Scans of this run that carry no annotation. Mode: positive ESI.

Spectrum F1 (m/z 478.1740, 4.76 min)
161.0706, 69; 174.0546, 39; 196.1675, 61; 207.0672, 81; 243.1492, 1000; 244.1468, 63; 244.1648, 35; 330.1801, 54; 330.1925, 88; 331.1837, 38; 432.0969, 39; 434.2026, 34; 434.2156, 34; 460.1940, 35

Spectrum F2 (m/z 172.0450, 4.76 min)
91.0545, 393; 94.0300, 1000; 103.0588, 361; 104.0491, 704; 112.9628, 357; 115.0578, 469; 117.0710, 302; 121.9907, 311; 127.0574, 451; 128.0626, 680; 129.0698, 457; 143.0848, 404; 146.0628, 287; 158.1082, 298

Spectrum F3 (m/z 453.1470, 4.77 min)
305.1578, 1000; 306.1588, 87

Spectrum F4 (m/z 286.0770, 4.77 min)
128.0341, 194; 141.0731, 71; 168.0814, 254; 168.0930, 70; 169.0899, 1000; 170.0881, 126; 184.1646, 97; 184.1721, 171; 196.1254, 78; 210.1138, 83; 240.1008, 114; 268.0988, 210; 268.1659, 86; 269.1168, 94

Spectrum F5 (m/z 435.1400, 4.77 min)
129.0686, 134; 149.0231, 236; 173.0565, 110; 183.0888, 75; 207.0635, 472; 207.0771, 520; 209.0566, 125; 237.0556, 253; 255.0664, 1000; 256.0638, 172; 265.1156, 97; 295.1049, 106; 331.1185, 163; 361.2154, 106

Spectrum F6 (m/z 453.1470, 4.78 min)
305.1569, 1000; 306.1609, 72

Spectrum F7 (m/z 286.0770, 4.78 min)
127.1117, 141; 128.0362, 259; 145.0797, 129; 160.0428, 211; 160.9913, 186; 168.0807, 388; 169.0909, 1000; 204.1051, 148; 205.0990, 123; 240.1018, 186; 268.0989, 521; 268.1085, 156; 269.1452, 137; 269.1668, 128

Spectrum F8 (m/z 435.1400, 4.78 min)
129.0702, 229; 149.0188, 144; 149.0277, 110; 173.0589, 96; 183.0873, 92; 201.0554, 97; 207.0607, 184; 207.0709, 439; 209.0568, 116; 231.1101, 91; 255.0641, 1000; 256.0673, 98; 304.0789, 88; 348.1430, 101

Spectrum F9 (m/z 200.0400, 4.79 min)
78.0340, 44; 103.0558, 196; 122.0258, 37; 127.0581, 37; 128.0621, 112; 154.0659, 1000; 155.0694, 79; 156.0808, 452; 157.0865, 123; 172.0721, 69; 172.0806, 94; 184.1105, 113; 185.1163, 109; 185.1260, 176

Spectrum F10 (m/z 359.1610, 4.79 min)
89.0606, 643; 133.0807, 408; 169.0945, 326; 183.0846, 353; 189.0447, 362; 215.1562, 648; 218.0966, 317; 227.0732, 471; 230.0854, 324; 233.0706, 546; 255.0748, 413; 277.1541, 1000; 277.1687, 354; 337.1638, 566

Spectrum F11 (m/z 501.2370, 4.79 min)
89.0560, 581; 149.0228, 456; 207.0713, 804; 263.0605, 536; 265.1039, 885; 307.1128, 1000; 307.1237, 502; 342.1386, 536; 384.0910, 456; 397.2000, 724; 419.1810, 572; 424.2323, 563; 480.3356, 894; 483.2029, 474

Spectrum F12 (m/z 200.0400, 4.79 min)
77.0402, 103; 78.0357, 96; 79.0424, 79; 103.0567, 131; 122.0264, 116; 127.0554, 191; 154.0664, 1000; 155.0676, 104; 156.0829, 594; 157.0850, 147; 172.0793, 207; 184.1098, 301; 184.1204, 305; 185.1200, 329

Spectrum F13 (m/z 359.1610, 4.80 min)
89.0601, 890; 112.1097, 364; 133.0830, 833; 174.0711, 387; 183.0480, 396; 196.0840, 618; 218.0995, 516; 233.0713, 535; 255.0664, 549; 262.1216, 314; 277.1547, 691; 278.1535, 544; 278.1861, 280; 337.1687, 1000

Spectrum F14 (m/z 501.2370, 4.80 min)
87.0452, 504; 89.0616, 449; 99.0478, 490; 103.0368, 429; 133.0838, 420; 207.0591, 510; 265.1280, 535; 307.1195, 1000; 329.0627, 504; 359.1758, 633; 379.1697, 463; 444.1530, 476; 466.7219, 497; 484.0918, 510

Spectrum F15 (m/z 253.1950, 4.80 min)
77.0438, 35; 83.0851, 138; 100.1113, 157; 103.0574, 83; 126.1285, 1000; 127.1299, 44; 136.0371, 32; 145.0807, 63; 145.1023, 45; 171.0925, 895; 172.0911, 36; 172.1014, 64; 183.0680, 39; 239.1057, 28

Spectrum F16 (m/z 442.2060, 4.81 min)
100.1142, 576; 116.1127, 262; 121.0252, 826; 207.0667, 583; 269.0412, 308; 300.1308, 246; 344.1418, 409; 352.2482, 282; 360.1353, 329; 360.1595, 861; 385.1857, 688; 385.2050, 429; 425.1914, 342; 425.2168, 1000

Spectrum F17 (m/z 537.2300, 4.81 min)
207.0648, 918; 229.0407, 519; 229.0527, 486; 265.1093, 511; 267.1208, 376; 285.0601, 543; 378.1677, 716; 389.1758, 1000; 434.1927, 362; 479.2431, 480; 479.2641, 315; 494.2478, 349; 519.2292, 330; 520.2625, 353

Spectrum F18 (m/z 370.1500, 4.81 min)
158.0483, 493; 169.1356, 529; 194.0984, 510; 198.1593, 555; 204.1444, 663; 212.0966, 663; 247.0903, 591; 253.0938, 627; 271.1076, 919; 271.1155, 540; 271.1467, 1000; 288.1242, 590; 289.1164, 922; 311.0961, 887

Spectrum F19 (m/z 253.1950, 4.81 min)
83.0829, 34; 83.0897, 69; 100.1130, 209; 103.0563, 23; 126.1283, 1000; 127.1306, 53; 127.1374, 54; 136.0355, 27; 171.0911, 454; 171.1026, 178; 171.1083, 75; 171.1489, 51; 172.0938, 96; 172.1018, 34

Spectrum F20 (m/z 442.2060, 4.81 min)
100.1171, 157; 121.0232, 225; 215.0532, 137; 215.0900, 163; 244.1009, 145; 269.0370, 207; 273.1048, 218; 305.1004, 280; 315.1401, 137; 335.2143, 173; 342.1811, 143; 385.1885, 679; 425.2187, 1000; 426.2164, 165

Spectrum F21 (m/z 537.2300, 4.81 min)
140.0689, 693; 207.0678, 1000; 208.0722, 462; 213.1140, 423; 229.0440, 884; 346.8091, 385; 389.1757, 899; 389.1888, 441; 390.1838, 436; 421.1194, 534; 479.2445, 712; 491.1974, 468; 519.2549, 340; 519.3064, 423

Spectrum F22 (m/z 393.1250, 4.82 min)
112.1103, 45; 203.1362, 39; 215.0509, 203; 215.0607, 98; 216.0514, 60; 217.0731, 45; 273.0970, 1000; 274.1030, 78; 289.1020, 41; 294.1718, 50; 312.1195, 115; 312.1340, 45; 376.2976, 98; 393.1266, 38

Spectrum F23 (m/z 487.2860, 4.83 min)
89.0598, 826; 131.0776, 190; 133.0866, 1000; 146.1284, 260; 148.0848, 174; 157.0483, 185; 161.1050, 482; 177.1100, 203; 177.1241, 172; 196.1845, 172; 221.2311, 271; 229.0493, 336; 273.1009, 169; 406.1196, 172

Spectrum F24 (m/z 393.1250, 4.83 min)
89.0597, 51; 149.0214, 61; 174.0793, 35; 179.0376, 68; 191.0748, 46; 204.9971, 44; 215.0514, 197; 215.0612, 111; 225.0725, 35; 273.0956, 1000; 274.1026, 72; 312.1118, 40; 349.1959, 39; 376.1983, 39

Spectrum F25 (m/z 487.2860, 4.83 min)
89.0581, 391; 89.0632, 599; 99.0130, 104; 99.0801, 370; 133.0867, 1000; 134.0862, 119; 157.0528, 109; 207.0853, 119; 212.0840, 113; 229.0455, 186; 273.0957, 114; 313.1276, 106; 321.1269, 114; 487.2845, 135

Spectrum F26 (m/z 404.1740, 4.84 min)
149.0259, 124; 157.0645, 122; 162.0361, 499; 163.0436, 183; 193.0504, 800; 207.0682, 463; 216.1272, 124; 288.2204, 1000; 289.2448, 196; 304.1586, 139; 322.1753, 175; 323.1566, 384; 323.2053, 175; 331.2430, 145

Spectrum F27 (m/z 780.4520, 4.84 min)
133.0879, 480; 155.0687, 163; 175.1011, 93; 177.1087, 205; 287.1491, 94; 305.1633, 95; 349.1868, 144; 375.1937, 93; 673.0229, 121; 719.4179, 89; 763.4287, 1000; 763.4492, 359; 764.4320, 445; 764.4593, 174

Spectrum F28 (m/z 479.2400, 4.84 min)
87.0406, 135; 149.0236, 404; 179.0038, 131; 207.0654, 856; 237.0452, 144; 265.0975, 288; 265.1082, 795; 265.1259, 157; 313.1079, 123; 360.1826, 125; 363.0948, 236; 363.1216, 144; 461.1774, 146; 479.2408, 1000

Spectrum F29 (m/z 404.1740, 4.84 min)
94.0700, 164; 149.0227, 454; 157.0547, 156; 162.0367, 671; 162.0465, 224; 175.0611, 204; 193.0522, 431; 207.0715, 509; 208.0539, 189; 249.1589, 340; 288.2166, 1000; 288.2300, 454; 322.2055, 186; 323.1591, 441

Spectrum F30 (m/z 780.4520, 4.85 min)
89.0623, 106; 133.0861, 421; 155.0716, 287; 177.1144, 146; 195.1315, 59; 265.1696, 102; 305.1663, 60; 481.2594, 70; 719.4142, 75; 743.7867, 52; 763.4386, 1000; 764.4354, 348; 764.4860, 51; 780.4578, 509

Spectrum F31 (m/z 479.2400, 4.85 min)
149.0252, 905; 178.9940, 186; 189.0592, 195; 197.0070, 236; 207.0617, 618; 207.0690, 914; 233.1594, 177; 245.2036, 221; 265.1021, 869; 265.1158, 1000; 348.1548, 186; 380.1379, 180; 447.1458, 185; 479.2445, 962

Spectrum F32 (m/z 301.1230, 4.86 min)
137.0728, 398; 156.0402, 268; 172.0483, 181; 184.0417, 698; 191.0796, 149; 201.0692, 324; 203.0810, 365; 219.1158, 229; 219.1521, 1000; 220.1339, 215; 220.1479, 146; 256.2268, 136; 273.1590, 866; 283.1475, 629

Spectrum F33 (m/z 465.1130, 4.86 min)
112.1096, 40; 149.0233, 262; 149.0296, 114; 193.0501, 346; 207.0663, 202; 215.0509, 66; 251.0917, 1000; 252.0982, 141; 259.0809, 51; 291.0923, 68; 318.1590, 49; 361.0764, 36; 361.0917, 137; 407.1013, 84

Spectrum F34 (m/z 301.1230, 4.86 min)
156.0472, 280; 176.0600, 147; 184.0338, 167; 184.0419, 369; 191.0823, 153; 201.0642, 298; 201.0754, 160; 203.0810, 308; 219.1510, 1000; 220.1458, 315; 256.2267, 134; 273.1550, 464; 273.1675, 718; 283.1502, 365

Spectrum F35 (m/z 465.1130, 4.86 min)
112.1115, 36; 149.0246, 392; 165.0239, 35; 179.0342, 55; 193.0504, 419; 207.0595, 40; 207.0685, 111; 233.0532, 33; 247.0596, 52; 251.0926, 1000; 252.0958, 104; 291.0817, 40; 342.1374, 61; 361.0885, 100

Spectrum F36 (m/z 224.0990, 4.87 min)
83.0882, 32; 96.0447, 1000; 124.0404, 508; 125.0452, 50; 152.0585, 31; 164.1061, 44; 178.1229, 175; 181.0965, 37; 195.0991, 33; 206.1146, 62; 206.1271, 42; 208.1054, 52; 208.1134, 139; 208.1226, 70

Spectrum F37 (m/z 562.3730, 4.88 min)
158.1266, 509; 207.0629, 1000; 209.0762, 555; 267.0763, 600; 331.7401, 436; 339.0674, 464; 376.7187, 491; 432.2284, 646; 464.1309, 473; 482.1810, 882; 517.5237, 500; 537.1860, 464; 544.2781, 564; 544.6794, 464

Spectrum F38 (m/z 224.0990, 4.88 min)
83.0842, 36; 96.0456, 1000; 97.0498, 58; 97.9690, 64; 124.0393, 439; 124.0466, 132; 147.0197, 38; 178.1227, 202; 181.0958, 63; 195.1019, 43; 206.1177, 52; 206.1249, 44; 208.1129, 263; 209.1157, 94

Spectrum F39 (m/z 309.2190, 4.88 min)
83.0865, 50; 99.0443, 40; 100.1133, 169; 111.0451, 140; 112.1129, 1000; 113.1160, 44; 136.0793, 30; 182.0847, 23; 182.0963, 26; 192.1101, 24; 198.1523, 34; 210.0881, 23; 210.1479, 44; 228.1037, 459

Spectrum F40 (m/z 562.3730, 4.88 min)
89.0630, 406; 134.0896, 406; 265.1069, 498; 319.0740, 811; 338.0861, 369; 400.1992, 369; 416.1757, 456; 433.1577, 427; 462.8796, 529; 466.3430, 377; 544.2413, 580; 545.2015, 1000; 545.2334, 442; 553.7881, 384

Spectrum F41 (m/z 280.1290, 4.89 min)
110.0452, 46; 115.0542, 162; 147.0092, 333; 152.0349, 115; 156.0890, 46; 180.0240, 49; 198.0923, 1000; 199.0923, 71; 199.1027, 89; 201.0457, 118; 202.0459, 111; 202.0547, 142; 203.0609, 49; 211.0984, 61

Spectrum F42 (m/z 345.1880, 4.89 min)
98.0997, 48; 163.0520, 282; 164.0332, 67; 181.0601, 49; 203.1151, 48; 203.1334, 49; 205.0961, 43; 245.1253, 56; 263.1383, 1000; 264.1401, 109; 264.1552, 74; 286.1873, 161; 287.1799, 133; 345.1872, 97

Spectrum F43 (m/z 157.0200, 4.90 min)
89.0476, 120; 115.0560, 229; 116.0615, 159; 127.0548, 254; 128.0616, 1000; 129.0495, 140; 129.0629, 125; 130.0634, 211; 130.0798, 156; 131.0648, 99; 141.0678, 113; 141.0748, 329; 142.0727, 185; 155.0630, 120

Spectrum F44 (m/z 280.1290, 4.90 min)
120.0443, 100; 147.0085, 517; 152.0338, 117; 180.0319, 142; 191.1624, 110; 197.1297, 94; 198.0946, 1000; 199.0972, 291; 199.1209, 110; 202.0470, 337; 202.0589, 241; 203.0583, 97; 235.1620, 100; 262.1436, 105

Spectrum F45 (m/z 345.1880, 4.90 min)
83.0874, 85; 97.1005, 74; 112.1139, 77; 146.0629, 84; 163.0565, 132; 164.0303, 80; 181.0636, 107; 205.0956, 143; 219.1519, 281; 263.1389, 1000; 263.1511, 252; 264.1441, 179; 285.1986, 96; 287.1780, 102

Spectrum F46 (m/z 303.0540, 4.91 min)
103.0554, 114; 121.0397, 462; 139.0520, 628; 162.1266, 98; 171.0947, 98; 176.1167, 180; 203.1221, 113; 204.1066, 127; 204.1379, 330; 204.1486, 176; 221.1256, 387; 221.1393, 152; 222.1502, 1000; 245.0414, 112

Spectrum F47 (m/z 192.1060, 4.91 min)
89.0406, 96; 91.0530, 116; 91.0607, 121; 107.0748, 139; 110.0611, 340; 117.0567, 258; 120.0539, 113; 121.0299, 1000; 129.0722, 100; 131.0895, 100; 148.0790, 121; 148.1142, 118; 149.0229, 732; 151.0538, 404

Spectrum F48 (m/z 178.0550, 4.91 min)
77.0372, 139; 79.0542, 132; 91.0546, 152; 105.0695, 127; 109.0646, 179; 120.0443, 272; 120.0509, 172; 135.0465, 291; 146.0610, 724; 147.0668, 222; 148.0397, 1000; 149.0426, 164; 152.0634, 135; 163.0637, 471

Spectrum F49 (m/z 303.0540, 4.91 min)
105.0336, 84; 106.0637, 97; 121.0378, 258; 139.0489, 394; 139.0578, 394; 176.9630, 71; 204.0671, 99; 204.1384, 452; 205.1253, 72; 221.1282, 260; 221.1396, 84; 222.1507, 1000; 258.1802, 91; 286.1781, 136

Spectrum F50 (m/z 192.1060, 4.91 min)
91.0543, 258; 108.0776, 145; 110.0623, 248; 116.0566, 185; 117.0578, 630; 120.0521, 183; 121.0271, 833; 121.0371, 339; 133.0591, 271; 145.0519, 166; 149.0214, 1000; 151.0553, 394; 177.0234, 315; 178.0838, 143

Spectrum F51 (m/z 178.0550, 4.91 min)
77.0375, 230; 96.9657, 242; 107.0713, 189; 118.0677, 211; 120.0443, 403; 120.0772, 204; 135.0468, 377; 146.0604, 589; 148.0291, 266; 148.0405, 1000; 149.0426, 247; 152.0599, 422; 160.0776, 349; 163.0657, 183

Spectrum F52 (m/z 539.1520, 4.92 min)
112.1126, 281; 114.0944, 351; 149.0283, 1000; 157.0595, 498; 172.1306, 265; 207.0621, 572; 207.0709, 675; 229.0609, 339; 265.1124, 327; 265.1239, 307; 365.1219, 364; 366.0733, 355; 386.9069, 437; 521.3347, 277

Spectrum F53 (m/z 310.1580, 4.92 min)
113.0171, 105; 169.0885, 21; 210.0989, 52; 211.0895, 634; 212.0947, 57; 228.1043, 1000; 229.1060, 89; 293.1718, 34

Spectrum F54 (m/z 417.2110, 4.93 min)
112.1143, 37; 149.0231, 144; 150.0268, 42; 207.0740, 40; 216.1151, 36; 218.0437, 56; 235.0728, 204; 237.0666, 47; 317.1447, 74; 317.1565, 75; 319.0764, 61; 335.1626, 1000; 336.1541, 55; 336.1762, 99

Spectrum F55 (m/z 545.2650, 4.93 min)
89.0608, 445; 147.0734, 990; 160.1230, 634; 196.1340, 733; 200.1351, 554; 207.0657, 752; 227.1372, 515; 249.1587, 505; 446.0872, 435; 446.1858, 544; 464.1984, 495; 466.2206, 782; 473.2705, 544; 481.7981, 1000

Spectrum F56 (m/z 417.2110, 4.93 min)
112.1158, 177; 149.0255, 394; 150.0281, 302; 204.9820, 240; 207.0617, 234; 207.0711, 252; 208.0735, 212; 211.1277, 180; 218.0473, 178; 317.1542, 415; 335.1604, 1000; 335.1786, 187; 336.1927, 164; 377.1974, 176

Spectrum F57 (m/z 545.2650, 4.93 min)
112.1210, 1000; 133.0934, 847; 174.0678, 952; 207.0653, 771; 269.1451, 884; 281.0653, 998; 287.6992, 623; 420.2749, 714; 466.2368, 898; 499.0793, 635; 504.2255, 703; 504.6765, 986; 523.2574, 623; 528.3153, 952

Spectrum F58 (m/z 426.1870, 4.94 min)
100.0162, 565; 112.1123, 665; 149.0281, 1000; 157.0505, 677; 180.1072, 515; 192.1510, 681; 207.0723, 583; 301.2095, 532; 311.0467, 565; 326.0927, 507; 326.1458, 441; 344.1488, 482; 409.1327, 474; 409.2620, 499

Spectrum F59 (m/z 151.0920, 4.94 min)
68.0209, 159; 69.0439, 1000; 81.0622, 156; 94.0305, 199; 94.0627, 227; 96.0405, 307; 98.9616, 131; 105.0665, 125; 107.0632, 250; 109.0561, 114; 120.0766, 119; 121.0658, 261; 123.0576, 136; 125.0352, 119

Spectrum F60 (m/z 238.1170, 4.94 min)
82.0663, 126; 96.0468, 1000; 105.0659, 209; 107.0872, 129; 109.0732, 248; 110.0625, 861; 127.0792, 168; 129.0738, 173; 136.0753, 219; 138.0542, 134; 144.0220, 134; 156.0638, 511; 210.1268, 134; 210.1361, 255

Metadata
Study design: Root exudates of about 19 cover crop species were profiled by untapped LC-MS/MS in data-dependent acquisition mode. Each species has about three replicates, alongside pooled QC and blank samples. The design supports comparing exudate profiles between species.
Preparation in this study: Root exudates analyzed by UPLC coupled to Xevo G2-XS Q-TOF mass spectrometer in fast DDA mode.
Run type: pooled QC
Dataset: CoverCrop RootExudates LCMS/MS DDA
Repository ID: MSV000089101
